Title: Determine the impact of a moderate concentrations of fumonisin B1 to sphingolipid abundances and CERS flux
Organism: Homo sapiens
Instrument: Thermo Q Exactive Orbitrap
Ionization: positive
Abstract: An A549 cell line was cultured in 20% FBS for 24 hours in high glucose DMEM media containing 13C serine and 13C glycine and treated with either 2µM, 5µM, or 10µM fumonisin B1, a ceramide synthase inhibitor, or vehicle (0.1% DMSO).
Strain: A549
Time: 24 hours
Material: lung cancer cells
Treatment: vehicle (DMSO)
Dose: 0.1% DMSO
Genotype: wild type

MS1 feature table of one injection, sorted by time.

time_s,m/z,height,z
61,297.082,2.5e5,1
61,355.070,2.1e5,1
61,371.315,2.0e5,-
62,388.128,2.0e5,1
63,320.170,1.2e6,1
63,705.645,1.0e6,1
63,278.961,2.9e5,-
63,392.191,2.7e5,-
63,568.296,2.0e5,1
63,328.160,1.9e5,-
63,245.063,1.7e5,-
63,703.649,1.6e5,-
65,705.645,3.1e5,-
65,321.008,2.8e5,-
68,352.935,2.7e5,-
68,392.191,1.6e5,-
69,237.029,4.3e5,1
75,320.170,6.9e5,-
75,245.063,2.0e5,1
75,310.088,1.7e5,2
76,309.591,3.3e5,-
76,309.090,1.9e6,1
77,308.087,1.2e6,2
77,307.083,2.3e5,2
77,608.089,5.4e5,1
77,322.077,5.2e5,1
77,613.160,5.0e5,1
77,310.113,3.1e5,1
77,584.089,1.6e5,1
78,270.064,4.0e5,1
78,310.097,3.0e5,1
78,272.080,2.4e5,-
78,305.098,2.1e5,-
78,282.118,1.8e5,1
78,664.117,4.7e5,1
79,639.155,1.6e6,1
79,637.148,1.2e6,1
79,344.059,4.0e5,1
79,630.071,2.4e5,1
79,327.080,2.1e5,1
79,289.089,2.0e5,-
79,635.141,1.9e5,1
79,252.108,1.8e5,1
80,310.057,1.8e6,1
80,331.111,8.7e5,-
80,661.137,7.6e5,1
80,659.130,6.2e5,1
80,652.053,2.1e5,1
80,220.118,1.5e5,-
80,683.119,5.5e5,1
81,332.039,1.4e6,1
81,389.997,5.4e5,1
81,242.100,4.8e5,1
81,681.112,4.2e5,1
81,705.101,3.0e5,1
81,375.036,2.7e5,-
81,703.094,2.1e5,-
81,374.032,1.7e5,2
82,329.923,4.5e5,-
82,273.962,3.7e5,-
82,331.920,3.2e5,-
82,447.956,3.1e5,-
82,404.015,1.8e5,1
82,338.051,1.8e5,-
82,449.953,1.8e5,-
82,378.925,1.8e5,-
82,505.915,1.7e5,-
82,507.912,1.7e5,-
82,387.882,3.1e5,-
83,432.694,1.5e6,-
83,271.965,1.2e6,1
83,370.741,1.0e6,-
83,434.691,8.1e5,-
83,383.116,4.7e5,-
83,447.838,3.1e5,-
83,445.841,2.4e5,-
83,318.970,2.0e5,-
83,376.928,1.8e5,-
84,372.738,1.8e6,-
84,258.818,1.7e6,-
84,374.735,1.5e6,-
84,316.776,1.1e6,-
84,376.732,6.7e5,-
84,389.879,2.9e5,-
84,306.957,1.7e5,-
84,461.776,1.6e5,-
85,488.655,9.1e5,-
85,492.650,6.7e5,-
85,261.011,2.8e5,-
85,430.697,1.6e6,-
85,490.653,1.1e6,-
85,550.608,4.8e5,-
85,486.658,3.4e5,-
85,345.859,2.3e5,-
85,505.797,1.9e5,-
85,494.843,1.8e5,-
86,312.782,1.0e6,-
86,548.611,6.6e5,-
86,604.573,3.5e5,-
86,285.903,2.9e5,-
